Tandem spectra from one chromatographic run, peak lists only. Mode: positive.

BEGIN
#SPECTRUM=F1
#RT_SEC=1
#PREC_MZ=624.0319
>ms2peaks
393.969(3)
455.986(2)
475.991(3)
477.987(5)
540.003(12)
558.017(4)
622.028(100)
624.029(2)
END

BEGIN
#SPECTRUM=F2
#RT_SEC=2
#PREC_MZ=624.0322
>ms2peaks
393.969(4)
413.974(2)
455.985(3)
475.992(3)
477.987(5)
540.004(13)
558.013(4)
622.028(100)
624.032(3)
END

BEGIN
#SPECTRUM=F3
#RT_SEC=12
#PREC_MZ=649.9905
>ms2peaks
168.098(9)
229.003(10)
268.901(9)
321.219(8)
324.932(9)
357.253(9)
388.090(9)
390.957(9)
428.402(8)
440.903(10)
472.910(10)
521.007(9)
576.262(9)
622.023(100)
END

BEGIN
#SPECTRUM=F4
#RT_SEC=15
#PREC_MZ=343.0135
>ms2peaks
106.007(3)
145.049(3)
148.118(3)
150.919(3)
158.090(3)
174.895(3)
183.093(3)
196.876(16)
206.916(3)
207.902(3)
212.851(100)
214.849(23)
253.164(3)
261.929(11)
END

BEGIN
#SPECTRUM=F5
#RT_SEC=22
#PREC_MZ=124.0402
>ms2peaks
59.011(10)
92.051(26)
93.060(10)
94.073(9)
96.046(24)
97.079(8)
106.067(26)
107.074(100)
107.102(6)
108.078(23)
109.054(8)
120.084(7)
122.096(37)
124.039(62)
END

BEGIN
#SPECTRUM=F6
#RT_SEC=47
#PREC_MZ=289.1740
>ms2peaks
100.078(13)
101.061(20)
107.051(17)
136.077(10)
146.090(14)
186.098(13)
189.121(25)
196.105(10)
199.101(10)
225.101(14)
228.064(10)
271.109(16)
275.115(11)
289.175(100)
END

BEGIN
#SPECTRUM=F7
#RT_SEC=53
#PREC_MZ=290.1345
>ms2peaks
107.051(47)
143.119(48)
146.093(40)
172.075(28)
188.069(28)
196.109(35)
199.106(31)
225.106(38)
246.118(33)
260.089(38)
271.105(71)
272.120(29)
275.112(59)
290.136(100)
END

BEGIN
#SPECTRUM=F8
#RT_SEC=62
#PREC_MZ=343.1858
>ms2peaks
116.071(9)
168.077(8)
180.103(7)
186.092(9)
211.083(9)
223.107(18)
229.154(9)
231.170(8)
241.116(19)
243.134(7)
284.130(21)
285.133(29)
341.171(17)
343.186(100)
END

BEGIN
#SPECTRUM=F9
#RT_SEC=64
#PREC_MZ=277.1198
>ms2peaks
114.057(42)
120.081(44)
130.066(55)
144.079(53)
159.091(90)
160.077(39)
177.067(36)
177.103(38)
186.050(45)
188.105(41)
204.101(37)
216.071(37)
231.076(100)
232.099(76)
END

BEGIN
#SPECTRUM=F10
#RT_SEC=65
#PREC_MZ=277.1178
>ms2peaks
130.067(70)
140.059(51)
144.081(70)
146.060(61)
150.054(53)
152.071(51)
159.092(97)
162.055(51)
177.104(62)
179.079(52)
188.069(50)
231.077(100)
231.147(60)
259.114(86)
END

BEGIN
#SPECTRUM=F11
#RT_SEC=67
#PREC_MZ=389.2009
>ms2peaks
102.057(18)
129.066(18)
132.101(28)
152.069(20)
167.082(23)
195.076(25)
197.131(35)
213.086(21)
231.094(29)
243.132(26)
259.102(18)
299.170(40)
387.178(23)
389.201(100)
END

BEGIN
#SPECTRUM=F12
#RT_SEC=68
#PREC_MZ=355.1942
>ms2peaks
110.070(17)
116.069(9)
129.103(12)
180.076(9)
206.117(15)
208.132(9)
209.089(9)
214.116(15)
236.127(25)
237.123(15)
295.177(17)
296.149(14)
353.181(26)
355.195(100)
END

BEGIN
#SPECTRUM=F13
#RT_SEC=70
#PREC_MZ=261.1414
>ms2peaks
109.064(43)
119.049(67)
130.047(51)
137.060(43)
142.048(41)
144.077(66)
144.099(67)
156.100(100)
158.086(40)
163.094(39)
170.086(39)
202.086(55)
216.098(43)
242.084(40)
END

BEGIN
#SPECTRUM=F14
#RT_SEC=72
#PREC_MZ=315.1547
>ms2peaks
101.059(73)
105.068(49)
108.047(45)
136.075(69)
140.069(45)
208.097(92)
215.135(58)
236.090(53)
260.089(52)
267.173(50)
270.104(56)
271.164(61)
313.174(100)
315.157(68)
END

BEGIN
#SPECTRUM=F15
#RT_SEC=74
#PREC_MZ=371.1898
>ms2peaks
129.102(4)
147.076(6)
166.085(4)
183.116(4)
187.106(5)
195.146(5)
199.179(5)
240.132(5)
268.128(6)
283.139(6)
311.171(7)
353.181(8)
369.201(6)
371.190(100)
END

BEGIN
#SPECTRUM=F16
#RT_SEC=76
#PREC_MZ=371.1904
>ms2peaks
112.079(6)
144.081(8)
146.092(6)
147.076(9)
187.104(10)
199.178(6)
200.099(8)
225.124(6)
243.132(5)
283.135(8)
311.166(10)
353.183(9)
369.186(6)
371.190(100)
END

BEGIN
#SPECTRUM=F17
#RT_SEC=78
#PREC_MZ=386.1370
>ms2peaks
130.085(10)
140.052(15)
147.079(13)
151.019(11)
156.102(10)
170.082(11)
198.107(16)
241.126(10)
248.077(12)
298.166(10)
299.167(24)
368.118(11)
384.145(15)
386.138(100)
END

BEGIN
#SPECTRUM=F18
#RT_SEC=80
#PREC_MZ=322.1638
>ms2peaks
120.082(29)
133.063(28)
141.070(29)
144.080(25)
158.096(27)
190.103(40)
203.092(39)
205.097(27)
207.109(31)
223.107(23)
225.121(32)
258.146(38)
303.142(35)
322.163(100)
END

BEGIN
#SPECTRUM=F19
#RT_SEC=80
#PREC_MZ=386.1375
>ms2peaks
110.072(13)
129.102(12)
136.077(12)
157.109(14)
164.036(13)
165.058(14)
169.031(18)
188.091(20)
255.107(14)
276.073(15)
299.168(17)
384.152(17)
384.177(16)
386.136(100)
END

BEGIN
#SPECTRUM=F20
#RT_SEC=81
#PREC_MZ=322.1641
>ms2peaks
120.080(31)
133.070(34)
141.069(35)
154.086(36)
166.086(29)
172.100(30)
189.102(29)
190.104(33)
203.091(44)
207.147(37)
225.123(28)
258.148(29)
277.119(31)
322.162(100)
END

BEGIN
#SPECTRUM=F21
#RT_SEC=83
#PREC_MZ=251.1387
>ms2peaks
106.064(53)
120.078(37)
121.077(45)
130.067(41)
133.078(33)
134.062(37)
136.076(54)
145.075(35)
146.093(35)
148.077(36)
180.102(48)
188.105(35)
233.127(44)
251.136(100)
END

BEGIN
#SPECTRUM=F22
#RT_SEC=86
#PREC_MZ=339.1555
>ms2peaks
103.052(26)
129.103(28)
136.075(25)
137.070(31)
149.071(66)
150.056(28)
150.096(25)
177.068(27)
178.091(23)
193.094(28)
221.092(100)
222.091(24)
239.099(42)
337.173(36)
END

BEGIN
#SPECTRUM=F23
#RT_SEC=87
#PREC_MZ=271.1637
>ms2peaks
93.058(13)
108.083(7)
110.070(11)
120.067(7)
136.075(20)
154.087(7)
171.113(15)
176.081(9)
180.104(7)
186.091(18)
187.088(9)
227.111(17)
253.159(10)
271.163(100)
END

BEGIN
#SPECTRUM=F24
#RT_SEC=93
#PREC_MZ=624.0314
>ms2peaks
393.968(3)
475.990(3)
477.987(5)
540.004(10)
558.014(3)
622.029(100)
624.032(2)
END

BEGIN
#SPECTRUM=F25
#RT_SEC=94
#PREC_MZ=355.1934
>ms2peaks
112.079(6)
146.091(6)
196.100(8)
204.107(6)
210.114(10)
214.143(6)
238.105(7)
240.129(6)
254.136(7)
295.166(9)
324.155(6)
337.186(15)
353.178(6)
355.195(100)
END

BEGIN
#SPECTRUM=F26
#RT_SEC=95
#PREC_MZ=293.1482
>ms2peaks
96.044(34)
114.055(62)
131.060(35)
136.075(78)
137.072(39)
147.093(55)
150.090(47)
164.072(33)
188.075(41)
237.123(45)
247.152(34)
276.124(33)
291.134(33)
293.147(100)
END

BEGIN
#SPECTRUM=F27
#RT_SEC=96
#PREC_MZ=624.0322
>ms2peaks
393.969(3)
455.984(3)
475.991(3)
477.987(5)
540.006(12)
558.016(5)
622.029(100)
624.033(2)
END

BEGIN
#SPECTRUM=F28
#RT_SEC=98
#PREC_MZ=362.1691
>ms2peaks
120.078(19)
130.048(16)
162.073(16)
201.078(19)
204.085(18)
212.106(19)
216.117(19)
219.109(16)
244.099(20)
262.116(45)
302.163(16)
360.148(18)
360.188(15)
362.170(100)
END

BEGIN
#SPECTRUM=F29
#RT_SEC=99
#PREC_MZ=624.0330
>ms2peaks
393.970(3)
455.985(3)
477.988(5)
540.005(11)
558.014(4)
622.028(100)
624.033(3)
END

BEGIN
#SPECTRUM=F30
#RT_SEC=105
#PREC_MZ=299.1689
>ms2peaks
116.071(20)
132.082(11)
154.097(14)
157.134(18)
164.081(11)
166.068(10)
172.110(12)
201.104(23)
211.106(12)
227.050(9)
297.143(16)
297.167(10)
297.172(15)
299.169(100)
END

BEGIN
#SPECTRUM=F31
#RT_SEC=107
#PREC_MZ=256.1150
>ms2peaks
110.072(34)
127.049(33)
130.065(100)
134.059(33)
158.118(44)
161.049(35)
162.057(32)
166.082(23)
189.993(36)
191.116(30)
208.001(25)
209.072(24)
217.986(24)
236.006(24)
END

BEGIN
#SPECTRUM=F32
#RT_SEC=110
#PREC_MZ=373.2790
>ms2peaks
128.081(25)
129.102(64)
133.063(33)
152.141(25)
162.091(27)
197.163(60)
206.085(25)
226.117(30)
229.150(24)
283.133(37)
325.173(26)
356.156(33)
371.129(41)
371.186(100)
END

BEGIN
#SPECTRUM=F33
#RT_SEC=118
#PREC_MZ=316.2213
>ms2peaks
115.056(23)
128.106(56)
129.104(32)
134.056(22)
135.015(22)
156.100(31)
171.148(92)
173.128(100)
199.145(36)
203.084(22)
217.156(30)
236.099(23)
243.169(25)
255.086(24)
END

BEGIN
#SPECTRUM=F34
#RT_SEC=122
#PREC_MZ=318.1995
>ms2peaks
129.106(15)
134.057(14)
136.074(13)
157.076(16)
159.112(100)
171.151(13)
173.078(14)
173.127(43)
203.084(13)
238.142(13)
274.116(12)
298.134(13)
301.115(15)
309.117(13)
END

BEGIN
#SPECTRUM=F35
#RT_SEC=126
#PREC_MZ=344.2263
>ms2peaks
114.101(51)
115.050(44)
116.070(60)
141.101(59)
156.103(42)
169.099(44)
186.114(66)
215.135(44)
235.089(44)
244.096(45)
244.212(100)
342.128(48)
342.180(45)
344.224(66)
END

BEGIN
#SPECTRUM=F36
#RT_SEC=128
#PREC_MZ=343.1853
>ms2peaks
130.052(29)
136.075(39)
156.097(28)
163.035(28)
186.112(30)
195.149(54)
200.136(39)
244.213(38)
298.196(28)
310.166(31)
324.170(33)
341.174(85)
341.200(59)
343.183(100)
END

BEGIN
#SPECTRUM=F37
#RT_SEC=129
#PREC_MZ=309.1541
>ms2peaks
100.023(27)
129.026(33)
136.075(23)
146.028(38)
149.076(33)
162.056(29)
181.047(38)
193.102(26)
203.032(27)
208.058(33)
225.073(52)
275.092(100)
276.093(28)
307.167(33)
END

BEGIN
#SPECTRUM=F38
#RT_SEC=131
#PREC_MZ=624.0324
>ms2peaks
393.968(4)
413.975(2)
455.986(2)
475.992(3)
477.989(5)
540.004(13)
541.005(2)
558.014(4)
622.028(100)
624.030(2)
END

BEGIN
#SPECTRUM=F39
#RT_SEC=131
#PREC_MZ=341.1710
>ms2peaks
124.041(32)
129.104(33)
134.073(32)
196.093(30)
198.112(27)
223.106(37)
224.096(33)
239.139(31)
277.153(45)
295.163(27)
295.203(39)
323.161(49)
339.191(34)
341.168(100)
END

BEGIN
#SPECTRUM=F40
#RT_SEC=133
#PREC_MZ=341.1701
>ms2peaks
177.103(57)
180.074(64)
182.120(42)
205.092(38)
209.094(39)
223.105(73)
224.089(73)
225.088(38)
239.139(51)
277.154(89)
295.163(39)
323.157(66)
339.185(62)
341.166(100)
END

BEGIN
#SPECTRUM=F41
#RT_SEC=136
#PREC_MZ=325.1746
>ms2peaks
129.100(18)
146.093(23)
164.104(26)
166.091(19)
181.092(19)
182.117(100)
184.046(20)
192.101(19)
207.110(80)
210.111(81)
211.114(20)
231.109(19)
255.124(20)
325.175(81)
END

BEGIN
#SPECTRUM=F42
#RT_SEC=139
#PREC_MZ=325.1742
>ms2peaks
146.098(21)
164.068(25)
164.107(24)
182.117(34)
184.045(22)
189.104(27)
192.100(42)
207.112(85)
208.100(24)
210.111(100)
225.119(27)
262.137(21)
307.174(34)
323.185(27)
END

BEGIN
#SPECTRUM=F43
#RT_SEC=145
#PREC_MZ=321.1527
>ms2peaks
135.067(14)
136.072(7)
160.077(8)
163.087(6)
173.125(7)
174.129(9)
185.082(8)
203.092(100)
204.095(17)
219.113(15)
221.102(30)
303.146(17)
319.165(17)
321.153(68)
END

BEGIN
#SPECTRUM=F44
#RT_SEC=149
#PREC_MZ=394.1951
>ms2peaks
120.081(100)
129.103(52)
161.103(41)
164.078(54)
179.118(39)
187.143(85)
210.089(47)
210.110(49)
233.162(79)
265.120(39)
293.117(38)
392.150(44)
392.192(43)
394.192(57)
END

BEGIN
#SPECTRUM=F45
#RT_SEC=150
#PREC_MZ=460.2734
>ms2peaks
129.101(22)
136.074(18)
157.135(17)
159.112(100)
160.115(20)
161.092(23)
185.126(31)
187.107(85)
188.110(14)
297.142(14)
300.191(16)
329.105(12)
341.129(13)
458.209(13)
END

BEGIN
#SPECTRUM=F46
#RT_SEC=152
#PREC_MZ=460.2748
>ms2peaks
129.099(10)
130.055(8)
157.134(23)
158.095(10)
159.113(100)
160.115(11)
161.091(15)
173.125(8)
185.127(25)
187.108(56)
188.071(8)
231.112(16)
274.178(9)
300.190(25)
END

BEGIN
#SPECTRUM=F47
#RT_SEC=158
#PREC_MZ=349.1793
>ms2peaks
129.103(13)
136.076(11)
149.072(7)
182.081(8)
187.107(9)
193.094(8)
207.117(8)
231.112(21)
233.128(9)
249.121(14)
291.137(8)
331.124(9)
347.154(9)
349.178(100)
END

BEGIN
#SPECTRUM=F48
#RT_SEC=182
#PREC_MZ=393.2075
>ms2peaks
120.081(9)
129.103(7)
136.077(14)
179.087(7)
184.094(6)
185.165(10)
201.124(6)
225.097(6)
234.143(6)
262.113(6)
279.137(6)
376.134(5)
391.183(10)
393.207(100)
END

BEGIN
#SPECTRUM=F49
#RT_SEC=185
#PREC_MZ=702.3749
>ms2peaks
129.101(15)
159.073(15)
186.079(14)
229.157(16)
250.076(12)
283.133(14)
314.178(13)
325.144(13)
343.171(13)
347.130(12)
458.196(13)
589.293(12)
685.356(18)
702.374(100)
END

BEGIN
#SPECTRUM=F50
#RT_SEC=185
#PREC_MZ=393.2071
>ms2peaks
110.070(34)
120.080(33)
136.077(36)
173.102(18)
179.091(20)
193.096(21)
199.108(19)
203.121(17)
230.155(17)
232.092(19)
263.100(22)
332.163(17)
391.184(31)
393.206(100)
END

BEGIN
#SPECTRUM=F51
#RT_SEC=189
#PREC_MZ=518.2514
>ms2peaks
120.079(51)
129.103(77)
136.077(39)
156.075(36)
170.118(42)
173.129(76)
185.130(36)
187.107(94)
201.122(40)
210.095(36)
313.122(100)
322.132(36)
515.779(48)
516.220(56)
END

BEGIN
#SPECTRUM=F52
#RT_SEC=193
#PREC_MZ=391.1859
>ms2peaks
120.080(2)
136.075(2)
173.071(6)
173.129(2)
227.117(1)
245.128(6)
246.130(2)
255.109(2)
273.123(53)
274.125(7)
291.133(14)
292.136(3)
373.168(2)
391.185(100)
END

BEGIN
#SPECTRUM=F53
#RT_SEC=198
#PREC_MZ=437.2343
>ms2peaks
120.081(6)
129.103(10)
136.076(4)
166.087(5)
193.099(4)
197.109(4)
252.089(4)
264.122(4)
293.147(10)
325.174(5)
338.106(4)
378.198(5)
435.215(4)
437.235(100)
END

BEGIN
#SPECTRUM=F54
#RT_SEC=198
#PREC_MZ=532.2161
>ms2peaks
129.102(4)
231.063(6)
237.089(4)
265.082(6)
275.088(13)
276.097(5)
297.112(7)
325.109(7)
342.109(7)
357.130(4)
473.142(100)
474.147(28)
475.148(7)
532.215(12)
END

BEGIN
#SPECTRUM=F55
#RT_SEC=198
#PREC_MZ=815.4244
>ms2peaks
186.086(32)
257.124(73)
288.167(30)
300.154(34)
328.157(100)
354.174(43)
382.168(48)
382.207(39)
399.195(83)
470.263(49)
498.264(64)
528.232(34)
627.302(43)
815.424(91)
END

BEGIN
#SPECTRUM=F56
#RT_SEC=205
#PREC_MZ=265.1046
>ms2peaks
101.061(23)
105.072(24)
120.080(36)
130.065(27)
133.064(27)
133.084(27)
146.063(24)
147.086(24)
148.111(22)
161.101(29)
163.086(25)
177.055(23)
239.056(45)
265.103(100)
END

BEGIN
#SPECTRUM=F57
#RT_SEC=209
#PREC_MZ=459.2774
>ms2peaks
120.083(15)
133.088(12)
194.119(12)
201.124(16)
229.115(13)
283.096(100)
284.097(22)
297.112(17)
325.105(57)
326.109(18)
327.107(15)
343.117(26)
344.116(13)
371.107(31)
END

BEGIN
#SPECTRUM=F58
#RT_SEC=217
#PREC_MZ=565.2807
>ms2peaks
129.104(3)
136.073(4)
164.071(3)
180.101(3)
181.098(3)
182.080(4)
196.097(3)
201.121(4)
213.076(3)
228.105(2)
289.116(2)
563.238(2)
563.271(3)
565.282(100)
END

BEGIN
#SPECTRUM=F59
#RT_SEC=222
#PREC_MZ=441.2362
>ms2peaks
126.090(8)
129.102(8)
136.076(11)
188.072(6)
239.101(7)
243.123(28)
244.130(12)
298.142(7)
306.181(9)
316.153(100)
317.157(29)
318.160(7)
439.220(5)
441.238(6)
END

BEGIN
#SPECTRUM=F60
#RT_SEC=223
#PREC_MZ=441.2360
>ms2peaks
110.071(8)
120.081(14)
129.102(7)
136.075(10)
173.128(7)
180.100(8)
188.072(8)
229.154(9)
243.121(20)
273.131(7)
306.180(7)
316.153(100)
317.155(26)
439.193(10)
END

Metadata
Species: Homo sapiens
Instrument: maXis
Material: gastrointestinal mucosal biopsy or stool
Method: aqueous extract, maXis
Dataset: Human dataset
